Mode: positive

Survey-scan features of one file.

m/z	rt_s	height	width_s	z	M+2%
125.020	90	4.4e1	5	1	-
125.023	90	5.3e1	3	1	-
141.016	90	5.1e1	4	-	-
185.006	90	3.1e1	5	-	-
189.117	91	3.3e1	4	-	-
147.028	91	5.5e1	4	-	-
148.061	91	4.9e1	5	-	-
439.986	91	4.1e1	4	-	-
588.060	91	2.6e1	4	-	-
431.940	91	2.5e1	6	-	-
111.005	92	8.6e1	2	-	-
215.013	92	7.3e1	6	-	-
440.984	92	5.7e1	4	-	-
175.023	92	5.6e1	5	-	-
147.023	92	4.5e1	6	-	-
391.978	92	3.2e1	6	-	-
248.022	92	2.0e1	5	-	-
406.137	92	4.6e1	3	-	-
335.945	92	3.7e1	5	-	-
263.953	92	3.2e1	6	-	-
187.106	92	2.7e1	5	-	-
674.176	93	1.9e1	3	-	-
229.150	94	6.4e1	4	-	-
568.123	94	2.3e1	5	-	-
169.007	94	1.7e1	3	-	-
175.107	95	2.3e1	6	-	-
188.090	95	2.1e1	6	-	-
127.038	95	2.0e1	7	-	-
246.139	96	2.2e1	3	-	-
256.126	97	2.8e1	5	-	-
141.956	98	3.6e1	5	-	-
228.964	98	3.6e1	7	-	-
148.057	98	2.8e1	9	-	-
277.032	99	3.1e1	7	-	-
170.079	100	2.6e1	3	-	-
130.964	100	2.3e1	8	-	-
141.958	104	4.4e1	13	-	-
158.960	104	4.2e1	13	-	-
348.066	107	6.6e1	4	-	-
186.956	107	1.7e1	6	-	-
138.999	108	1.9e1	4	-	-
385.075	109	6.9e1	2	-	-
190.068	109	2.2e1	5	-	-
130.968	109	2.6e1	5	-	-
338.093	109	2.4e1	4	-	-
128.951	110	3.3e1	12	-	-
113.034	111	7.9e1	4	-	-
355.073	112	7.8e1	3	-	-
113.964	112	3.0e1	11	-	-
381.077	112	2.0e1	6	-	-
119.046	113	7.9e1	4	-	-
666.060	113	7.4e1	2	-	-
538.118	113	4.6e1	4	-	-
298.560	113	3.5e1	3	-	-
217.947	113	1.9e1	5	-	-
279.098	113	2.1e1	4	-	-
213.979	113	2.1e1	4	-	-
152.056	114	8.4e1	4	-	-
219.130	114	5.4e1	2	-	-
241.151	114	6.7e1	11	1	-
221.084	114	2.9e1	4	-	-
260.156	115	5.8e1	6	-	-
189.121	115	3.9e1	3	-	-
169.011	115	3.0e1	6	-	-
188.052	115	1.9e1	2	-	-
170.039	116	6.1e1	2	-	-
142.048	116	2.7e1	4	-	-
133.103	117	9.1e1	5	-	-
128.950	118	2.6e1	5	-	-
137.065	119	3.5e1	3	-	-
268.496	119	2.5e1	2	-	-
141.957	120	3.9e1	5	-	-
780.293	121	5.3e1	3	-	-
116.069	122	5.5e1	6	-	-
385.249	122	3.6e1	4	-	-
447.192	122	3.4e1	5	-	-
132.382	122	2.1e1	3	-	-
186.075	124	3.4e1	4	-	-
136.069	124	2.0e1	5	-	-
348.070	125	3.0e1	5	-	-
186.957	126	1.7e1	7	-	-
241.149	126	4.4e1	7	-	-
246.145	127	3.2e1	3	-	-
288.201	127	1.8e1	6	-	-
184.059	127	3.2e1	4	-	-
141.956	128	4.0e1	5	-	-
259.073	131	2.0e1	3	-	-
568.128	132	6.5e1	3	-	-
574.119	132	2.0e1	5	-	-
150.053	133	3.1e1	5	-	-
296.116	135	4.7e1	5	-	-
335.124	136	4.3e1	3	-	-
186.954	137	2.1e1	4	-	-
166.081	138	2.0e1	6	-	-
540.114	138	1.8e1	3	-	-
347.188	138	3.0e1	4	-	-
356.012	138	2.7e1	5	-	-
189.120	139	8.3e1	3	-	-
389.216	139	2.2e1	3	-	-
286.136	140	8.3e1	3	-	-
215.135	141	4.2e1	5	-	-
203.054	141	1.9e1	5	-	-
374.106	142	6.8e1	2	-	-
186.959	142	2.3e1	6	-	-
275.099	142	2.2e1	5	-	-
271.072	142	8.2e1	5	-	-
128.949	143	4.3e1	13	-	-
307.076	143	2.2e1	4	-	-
141.957	143	3.5e1	9	-	-
179.048	144	4.0e1	8	-	-
179.044	144	4.1e1	7	-	-
141.961	144	3.7e1	3	-	-
321.088	145	5.4e1	4	-	-
328.189	146	4.7e1	2	-	-
130.966	146	4.3e1	23	-	-
375.184	146	2.5e1	3	-	-
121.083	146	2.5e1	3	-	-
187.058	147	2.2e1	3	-	-
120.079	147	1.9e1	3	-	-
138.055	147	2.1e1	3	-	-
141.957	148	4.6e1	17	-	-
130.963	148	3.8e1	4	-	-
186.958	148	2.9e1	5	-	-
434.147	149	2.9e1	4	-	-
304.152	150	1.9e1	5	-	-
113.964	150	5.1e1	11	-	-
376.165	151	1.9e1	4	-	-
535.212	153	1.7e1	3	-	-
107.046	153	3.6e1	3	-	-
322.201	153	2.4e1	5	-	-
338.099	154	3.6e1	7	-	-
745.364	154	7.3e1	6	-	-
188.038	155	2.0e1	5	-	-
128.951	155	3.4e1	6	-	-
141.954	155	3.3e1	5	-	-
145.925	155	1.7e1	3	-	-
158.959	156	8.3e1	39	-	-
434.153	156	7.4e1	4	-	-
130.966	156	4.1e1	16	-	-
368.095	157	8.6e1	4	-	-
206.043	157	3.0e1	3	-	-
137.023	159	3.4e1	3	-	-
155.033	159	8.9e1	3	-	-
382.164	159	3.9e1	4	-	-
157.133	159	2.5e1	3	-	-
261.043	160	5.0e1	3	-	-
128.948	160	3.4e1	5	-	-
195.120	160	2.8e1	9	-	-
422.151	162	8.1e1	3	-	-
201.121	164	3.0e1	4	-	-
279.128	165	8.4e1	3	-	-
112.075	166	1.9e1	4	-	-
158.080	166	3.6e1	9	-	-
171.022	166	2.4e1	6	-	-
113.962	169	5.3e1	40	-	-
346.192	170	2.6e1	4	-	-
132.099	171	5.3e1	3	-	-
219.043	171	2.2e1	4	-	-
816.397	172	1.9e1	6	-	-
186.954	172	2.5e1	26	-	-
143.113	172	2.5e1	2	-	-
128.951	173	4.3e1	24	-	-
141.956	175	4.1e1	12	1	-
135.098	176	6.4e1	3	-	-
168.060	176	2.9e1	3	-	-
328.197	176	1.9e1	4	-	-
158.960	177	7.7e1	27	-	-
335.111	177	6.2e1	4	-	-
111.017	177	2.1e1	20	-	-
235.056	179	2.1e1	4	-	-
141.954	180	3.7e1	4	-	-
206.039	185	3.2e1	3	-	-
450.149	185	3.3e1	5	-	-
332.211	187	3.0e1	3	-	-
389.205	187	1.7e1	3	-	-
265.150	187	8.2e1	3	-	-
157.080	188	2.7e1	3	-	-
128.949	188	3.7e1	5	-	-
116.069	189	2.6e1	9	-	-
141.960	189	3.4e1	8	-	-
111.019	189	2.5e1	7	-	-
261.135	191	3.0e1	3	-	-
146.059	191	7.4e1	3	-	-
223.102	191	5.8e1	2	-	-
263.138	191	5.2e1	2	-	-
141.956	191	3.2e1	7	-	-
190.078	192	2.6e1	5	-	-
389.235	194	2.1e1	3	-	-
267.131	194	7.2e1	3	-	-
115.073	195	1.9e1	4	-	-
186.956	196	2.7e1	5	-	-
111.016	196	2.5e1	8	-	-
128.950	197	4.8e1	18	-	-
743.185	197	4.6e1	3	-	-
420.137	197	8.9e1	5	-	-
130.968	197	4.3e1	4	-	-
130.964	200	4.3e1	49	-	-
261.140	200	8.7e1	3	-	-
265.152	200	7.6e1	4	-	-
757.202	201	6.9e1	3	-	-
727.195	201	2.6e1	4	-	-
227.160	201	5.0e1	3	-	-
209.153	201	4.4e1	4	-	-
758.216	201	2.3e1	4	-	-
389.210	202	2.0e1	4	-	-
600.149	203	2.7e1	4	-	-
346.223	203	2.4e1	5	-	-
743.184	203	2.2e1	4	-	-
552.236	204	3.5e1	3	-	-
259.107	204	2.0e1	4	-	-
551.909	204	4.2e1	2	-	-
341.127	205	3.0e1	4	-	-
141.959	206	3.8e1	4	-	-
158.960	207	8.4e1	23	-	-
449.158	207	8.3e1	2	-	-
581.132	209	2.1e1	4	-	-
262.105	209	3.4e1	3	-	-
279.135	210	6.6e1	3	-	-
344.172	210	2.4e1	4	-	-
627.141	211	3.7e1	3	-	-
128.952	211	3.5e1	5	-	-
163.096	213	8.6e1	3	-	-
530.261	213	2.2e1	4	-	-
127.074	214	8.7e1	3	-	-
233.978	214	3.3e1	3	-	-
541.158	214	2.9e1	2	-	-
263.134	214	2.2e1	9	-	-
743.182	214	6.0e1	4	-	-
457.108	214	4.8e1	6	-	-
141.958	214	2.9e1	5	-	-
245.186	215	4.8e1	3	-	-
128.948	215	3.5e1	4	-	-
295.127	215	8.6e1	3	-	-
377.162	215	2.3e1	5	-	-
436.168	216	6.0e1	9	-	-
130.963	216	3.1e1	5	-	-
597.135	216	4.8e1	4	-	-
680.053	216	3.8e1	3	-	-
1184.257	216	3.1e1	3	-	-
595.122	216	3.1e1	3	-	-
564.130	217	9.0e1	2	-	-
603.121	217	8.1e1	4	1	-
1796.314	217	2.9e1	2	-	-
600.100	217	1.8e1	3	-	-
675.070	217	1.7e1	3	-	-
1215.198	217	8.7e1	4	-	-
501.111	218	2.3e1	4	-	-
295.160	219	7.3e1	3	-	-
382.240	219	2.1e1	3	-	-
520.018	220	3.9e1	3	-	-
445.218	220	2.5e1	5	-	-
393.140	220	2.2e1	5	-	-
347.074	220	2.0e1	4	-	-
452.162	221	5.1e1	3	-	-
565.147	221	2.8e1	4	-	-
359.218	221	2.4e1	3	-	-
128.952	222	4.5e1	6	-	-
130.967	222	3.8e1	8	-	-
147.041	222	3.6e1	4	-	-
317.215	222	2.6e1	3	-	-
774.197	222	4.4e1	4	-	-
438.191	223	2.5e1	3	-	-
113.964	224	4.3e1	12	-	-
130.965	224	3.8e1	8	-	-
128.948	225	3.6e1	7	-	-
667.826	225	3.9e1	4	-	-
668.346	225	2.4e1	3	-	-
245.184	226	7.9e1	3	-	-
743.190	227	8.1e1	6	-	-
452.159	227	3.5e1	4	-	-
744.184	227	3.3e1	3	-	-
111.018	227	2.9e1	29	-	-
597.139	228	8.6e1	7	-	-
635.077	228	4.5e1	4	-	-
318.191	228	4.1e1	4	-	-
924.632	228	1.9e1	3	-	-
608.101	228	8.8e1	6	-	-
1163.268	228	7.6e1	3	-	-
614.134	228	7.1e1	6	-	-
724.038	228	2.7e1	5	-	-
1214.188	229	7.5e1	6	-	-
680.053	229	7.3e1	5	-	-
564.130	229	6.6e1	3	-	-
604.126	229	4.5e1	6	-	-
581.365	231	2.6e1	4	-	-
598.137	231	2.6e1	4	-	-
634.048	231	8.5e1	3	-	-
1215.184	231	8.3e1	4	-	-
595.139	231	6.0e1	4	-	-
1216.209	231	5.5e1	5	-	-
607.593	231	5.4e1	6	-	-
608.601	231	4.7e1	5	-	-
1183.236	231	4.5e1	6	-	-
1193.263	231	2.8e1	2	-	-
601.105	231	2.2e1	5	-	-
318.030	231	1.9e1	7	-	-
925.126	231	1.8e1	4	-	-
635.064	232	5.9e1	3	-	-
600.084	232	4.4e1	4	-	-
582.351	232	4.0e1	4	-	-
1199.196	233	5.3e1	4	1	-
130.962	233	2.2e1	4	-	-
445.107	233	2.3e1	3	-	-
592.097	234	3.4e1	3	-	-
1176.297	234	3.9e1	2	-	-
385.124	234	2.9e1	3	-	-
209.150	235	8.5e1	3	-	-
666.078	235	4.3e1	5	-	-
613.922	236	6.4e1	4	-	-
465.103	236	2.4e1	3	-	-
644.152	236	6.5e1	4	-	-
628.149	236	2.5e1	3	-	-
388.344	236	1.7e1	4	-	-
667.079	237	4.7e1	4	-	-
545.032	237	4.7e1	4	-	-
333.031	237	3.5e1	4	-	-
635.123	237	3.4e1	3	-	-
461.243	237	2.8e1	4	-	-
141.956	237	2.4e1	3	-	-
640.263	238	8.1e1	4	2	-
325.133	238	5.0e1	2	-	-
130.965	239	3.5e1	5	-	-
141.960	240	3.9e1	6	-	-
406.182	240	1.8e1	4	-	-
337.052	241	6.5e1	3	-	-
207.136	241	4.0e1	2	-	-
128.951	241	3.9e1	20	-	-
113.962	241	4.3e1	21	-	-
263.139	241	3.5e1	5	-	-
272.108	242	7.5e1	5	-	-
191.142	242	6.4e1	3	-	-
660.799	243	3.0e1	4	-	-
111.019	243	2.4e1	9	-	-
433.108	243	7.9e1	4	-	-
618.053	243	5.4e1	3	-	-
1182.166	243	2.6e1	2	-	-
664.065	244	3.6e1	3	-	-
416.221	244	2.8e1	4	-	-
957.113	244	6.6e1	3	-	-
451.114	244	6.4e1	3	-	-
619.065	244	3.2e1	3	-	-
475.282	245	1.9e1	3	-	-
293.065	246	5.4e1	3	-	-
438.978	246	2.3e1	4	-	-
151.037	248	7.9e1	3	-	-
951.122	248	4.1e1	2	-	-
465.098	248	3.3e1	4	-	-
463.085	248	1.8e1	4	-	-
447.088	248	7.9e1	4	-	-
883.401	248	2.4e1	2	-	-
691.306	248	2.3e1	3	-	-
1185.192	249	2.3e1	3	-	-
610.252	250	8.6e1	5	-	-
619.063	250	5.6e1	4	1	-
592.601	250	3.5e1	4	-	-
1748.331	250	2.8e1	3	-	-
618.060	250	7.1e1	4	-	-
665.062	251	3.6e1	3	-	-
603.103	251	3.1e1	4	-	-
181.048	252	7.0e1	3	-	-
391.091	252	2.0e1	3	-	-
159.098	252	6.5e1	3	-	-
130.964	253	4.2e1	11	-	-
758.218	253	3.6e1	4	-	-
177.052	253	2.1e1	5	-	-
757.204	254	7.9e1	4	-	-
634.208	254	4.2e1	3	-	-
330.235	254	3.5e1	4	-	-
481.126	255	5.0e1	3	-	-
463.114	255	4.7e1	2	-	-
1211.278	257	8.3e1	4	-	-
1836.352	257	5.0e1	3	1	-
529.026	257	3.3e1	3	-	-
1189.300	258	8.3e1	3	1	-
596.705	258	8.2e1	5	-	-
597.715	258	6.4e1	3	-	-
595.401	258	3.6e1	3	-	-
738.057	258	2.2e1	3	-	-
650.076	259	5.0e1	3	-	-
325.033	259	2.4e1	4	-	-
279.165	259	7.9e1	3	-	-
577.145	259	4.8e1	4	-	-
633.114	259	4.7e1	6	-	-
787.208	259	4.6e1	4	-	-
611.146	260	7.9e1	7	-	-
593.138	261	6.1e1	6	-	-
141.958	261	3.0e1	8	-	-
817.200	261	2.8e1	3	-	-
579.155	261	3.2e1	4	-	-
612.157	261	2.9e1	5	-	-
359.230	261	1.9e1	3	-	-
742.195	262	2.4e1	3	-	-
773.163	263	2.5e1	4	-	-
536.217	263	8.9e1	4	-	-
779.165	263	8.4e1	3	-	-
755.171	263	7.8e1	3	-	-
235.172	263	6.4e1	3	-	-
537.227	263	2.4e1	4	-	-
1435.256	264	3.3e1	2	-	-
130.969	264	3.2e1	4	-	-
